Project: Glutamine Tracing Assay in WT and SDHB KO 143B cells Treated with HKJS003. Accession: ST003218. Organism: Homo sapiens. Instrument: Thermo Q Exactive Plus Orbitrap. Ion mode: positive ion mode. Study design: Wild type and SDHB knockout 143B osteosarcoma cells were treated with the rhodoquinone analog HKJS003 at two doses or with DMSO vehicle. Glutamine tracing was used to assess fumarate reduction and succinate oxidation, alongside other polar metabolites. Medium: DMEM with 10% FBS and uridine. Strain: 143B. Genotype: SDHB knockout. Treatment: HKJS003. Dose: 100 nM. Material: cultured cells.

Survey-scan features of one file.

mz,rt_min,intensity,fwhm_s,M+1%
300.984,11.76,4.5e4,70,-
281.939,11.76,4.1e4,12,-
135.081,11.76,3.6e4,48,-
205.086,11.76,2.8e4,13,-
352.999,11.78,5.3e4,16,-
185.117,11.78,3.9e4,42,-
147.169,11.78,3.5e4,20,-
257.153,11.78,3.3e4,19,-
406.003,11.78,3.3e4,17,-
123.092,11.78,3.3e4,15,-
163.123,11.78,3.2e4,12,-
259.190,11.78,3.0e4,48,-
91.055,11.80,5.3e4,33,-
570.458,11.80,3.1e4,36,-
165.102,11.80,3.1e4,32,-
435.979,11.80,3.0e4,15,-
149.096,11.80,3.0e4,33,-
220.170,11.80,2.6e4,16,-
409.024,11.83,2.2e5,35,-
357.250,11.83,1.2e5,22,-
411.020,11.83,4.7e4,41,-
130.154,11.83,4.4e4,38,-
127.123,11.83,2.9e4,25,-
184.133,11.83,2.9e4,45,-
188.129,11.83,2.8e4,22,-
251.185,11.83,2.7e4,12,-
405.010,11.85,2.6e5,15,-
598.068,11.85,2.3e5,12,25
404.008,11.85,1.3e5,39,-
603.024,11.85,1.3e5,12,24
626.100,11.85,1.1e5,12,-
422.036,11.85,9.0e4,13,-
526.989,11.85,9.0e4,19,-
625.006,11.85,6.9e4,10,-
581.042,11.85,5.1e4,12,-
213.639,11.85,4.8e4,12,-
436.342,11.85,3.8e4,38,-
88.079,11.85,3.7e4,10,-
358.233,11.85,3.0e4,20,-
586.994,11.85,2.9e4,7,-
